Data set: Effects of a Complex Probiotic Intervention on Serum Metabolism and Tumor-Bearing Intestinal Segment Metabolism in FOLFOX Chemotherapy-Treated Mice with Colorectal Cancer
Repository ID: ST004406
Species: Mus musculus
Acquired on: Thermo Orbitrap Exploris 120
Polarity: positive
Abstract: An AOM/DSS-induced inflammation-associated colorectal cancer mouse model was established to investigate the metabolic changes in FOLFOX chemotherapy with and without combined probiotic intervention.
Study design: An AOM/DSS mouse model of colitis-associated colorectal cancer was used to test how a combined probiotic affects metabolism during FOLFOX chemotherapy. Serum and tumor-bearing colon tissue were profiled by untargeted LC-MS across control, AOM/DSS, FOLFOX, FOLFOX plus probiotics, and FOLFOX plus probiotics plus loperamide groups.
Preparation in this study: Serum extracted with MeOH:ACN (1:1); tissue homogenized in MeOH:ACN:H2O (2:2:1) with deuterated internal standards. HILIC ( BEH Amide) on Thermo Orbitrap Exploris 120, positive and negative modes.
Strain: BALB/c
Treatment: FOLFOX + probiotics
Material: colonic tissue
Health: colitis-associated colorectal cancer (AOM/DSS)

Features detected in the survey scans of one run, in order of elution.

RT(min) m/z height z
3.62 168.113 8.0e4 -
3.62 360.995 7.6e4 -
3.62 313.973 6.7e4 -
3.62 159.124 6.5e4 -
3.64 120.065 8.8e5 -
3.64 140.002 7.2e5 -
3.64 246.181 3.6e5 -
3.64 178.107 3.3e5 -
3.64 207.014 3.2e5 -
3.64 101.071 2.5e5 -
3.64 167.048 2.1e5 -
3.64 276.018 1.7e5 -
3.64 228.996 1.3e5 -
3.64 251.048 1.3e5 -
3.64 310.999 1.2e5 -
3.64 197.139 1.1e5 -
3.64 172.133 1.0e5 -
3.64 238.045 1.0e5 -
3.64 250.177 9.8e4 -
3.64 359.091 9.1e4 -
3.64 267.026 7.7e4 -
3.64 153.102 7.5e4 -
3.64 278.955 6.6e4 -
3.65 304.175 3.5e5 -
3.65 174.149 1.8e5 -
3.65 189.004 1.5e5 -
3.65 169.986 7.4e4 -
3.66 157.083 6.7e5 -
3.66 171.087 5.6e5 -
3.66 103.123 4.9e5 -
3.66 184.979 4.3e5 -
3.66 150.014 2.0e5 -
3.66 224.972 1.6e5 -
3.66 129.138 1.6e5 -
3.66 228.000 1.6e5 -
3.66 162.998 1.4e5 -
3.66 177.024 1.2e5 -
3.66 173.092 1.0e5 -
3.66 166.026 8.8e4 -
3.67 159.168 9.7e5 -
3.67 106.050 3.7e5 -
3.67 218.150 3.0e5 -
3.67 169.058 2.7e5 -
3.67 114.091 2.4e5 -
3.67 206.152 1.3e5 -
3.67 189.087 1.3e5 -
3.67 126.022 9.0e4 -
3.67 202.155 8.5e4 -
3.67 75.092 8.0e4 -
3.68 291.012 2.4e5 -
3.68 406.132 2.3e5 -
3.68 189.098 2.1e5 -
3.68 259.249 1.6e5 -
3.68 232.165 1.3e5 -
3.69 125.001 1.0e6 -
3.69 384.065 9.6e5 -
3.69 440.061 8.0e5 -
3.69 432.221 7.3e5 -
3.69 283.111 5.4e5 -
3.69 340.100 5.3e5 -
3.69 448.143 5.3e5 -
3.69 329.219 5.2e5 -
3.69 403.134 4.5e5 -
3.69 383.069 4.2e5 -
3.69 415.267 2.8e5 -
3.69 407.117 2.5e5 -
3.69 557.340 2.2e5 -
3.69 357.224 2.1e5 -
3.69 387.051 2.1e5 -
3.69 442.277 1.9e5 -
3.69 298.187 1.5e5 -
3.69 159.113 1.4e5 -
3.69 283.175 1.4e5 -
3.69 301.162 1.4e5 -
3.69 409.245 1.3e5 -
3.69 172.097 1.1e5 -
3.69 211.191 1.1e5 -
3.71 282.050 8.8e5 -
3.71 414.186 7.2e5 1
3.71 501.197 7.0e5 -
3.71 244.094 6.9e5 -
3.71 360.124 6.4e5 -
3.71 381.043 4.8e5 -
3.71 356.077 3.9e5 -
3.71 385.126 3.7e5 -
3.71 400.052 3.6e5 -
3.71 378.071 3.5e5 -
3.71 227.081 3.3e5 -
3.71 322.072 3.0e5 -
3.71 450.046 2.5e5 -
3.71 167.010 2.3e5 -
3.71 482.108 2.1e5 -
3.71 302.074 2.1e5 -
3.71 308.090 2.0e5 -
3.71 447.073 1.8e5 -
3.71 198.974 1.6e5 -
3.71 448.233 1.4e5 -
3.71 115.123 1.3e5 -
3.71 570.458 1.2e5 -
3.71 158.012 1.1e5 -
3.71 540.447 9.3e4 -
3.71 141.102 8.1e4 -
3.71 412.248 7.6e4 -
3.72 286.151 1.1e6 -
3.72 189.123 8.1e5 -
3.72 225.100 4.8e5 -
3.72 176.092 3.7e5 -
3.72 400.195 3.3e5 -
3.72 275.134 3.2e5 -
3.72 188.992 2.9e5 -
3.72 142.035 2.5e5 -
3.72 351.054 2.5e5 -
3.72 281.106 1.5e5 -
3.72 215.223 1.3e5 -
3.72 208.155 1.2e5 -
3.72 359.124 1.2e5 -
3.72 338.182 1.0e5 -
3.72 208.180 9.4e4 -
3.72 207.149 7.5e4 -
3.73 86.096 9.1e5 -
3.73 214.130 5.7e5 -
3.73 302.146 4.9e5 -
3.73 349.007 2.1e5 -
3.74 172.083 2.6e5 -
3.74 218.186 1.3e5 -
3.74 87.055 8.1e4 -
3.74 232.092 8.1e4 -
3.74 198.160 8.0e4 -
3.74 149.080 7.6e4 -
3.74 211.144 6.4e4 -
3.75 276.001 3.3e5 -
3.75 298.983 2.1e5 -
3.75 318.166 1.6e5 -
3.75 253.999 1.3e5 -
3.75 304.997 1.1e5 -
3.75 189.134 8.2e4 -
3.75 85.076 8.1e4 -
3.75 147.082 7.5e4 -
3.75 287.146 6.5e4 -
3.75 184.108 6.5e4 -
3.76 176.103 7.5e5 -
3.76 170.092 6.4e5 -
3.76 290.160 5.8e5 -
3.76 220.020 4.6e5 -
3.76 203.150 4.6e5 -
3.76 159.076 3.0e5 -
3.76 375.199 2.8e5 -
3.76 74.060 2.6e5 -
3.76 288.143 2.1e5 -
3.76 133.061 2.1e5 -
3.76 254.019 2.0e5 -
3.76 195.003 2.0e5 -
3.76 429.062 1.9e5 -
3.76 277.002 1.9e5 -
3.76 274.015 1.8e5 -
3.76 318.177 1.6e5 -
3.76 185.032 1.6e5 -
3.76 168.077 1.5e5 -
3.76 198.052 1.4e5 -
3.76 296.009 1.4e5 -
3.76 292.976 1.3e5 -
3.76 165.138 1.2e5 -
3.76 360.075 1.1e5 -
3.76 75.092 1.0e5 -
3.76 100.087 1.0e5 -
3.76 269.973 9.6e4 -
3.76 117.102 8.3e4 -
3.76 320.972 7.5e4 -
3.76 249.016 7.0e4 -
3.76 103.086 6.4e4 -
3.77 198.038 1.1e6 -
3.77 102.055 9.3e5 -
3.77 136.064 9.0e5 -
3.77 361.059 7.5e5 -
3.77 367.073 6.2e5 -
3.77 207.998 5.6e5 -
3.77 89.055 5.1e5 -
3.77 383.041 5.1e5 -
3.77 213.098 5.1e5 -
3.77 153.071 4.9e5 -
3.77 229.980 4.3e5 -
3.77 198.085 4.0e5 -
3.77 389.055 3.7e5 -
3.77 578.304 3.4e5 1
3.77 107.065 3.2e5 -
3.77 147.113 3.0e5 -
3.77 399.016 3.0e5 -
3.77 284.135 2.9e5 -
3.77 140.118 2.9e5 -
3.77 252.033 2.6e5 -
3.77 106.086 2.5e5 -
3.77 311.983 2.3e5 -
3.77 270.119 2.3e5 -
3.77 227.034 2.1e5 -
3.77 339.064 2.1e5 -
3.77 257.124 2.1e5 -
3.77 405.029 2.1e5 -
3.77 377.035 2.0e5 -
3.77 289.187 1.9e5 -
3.77 214.012 1.9e5 -
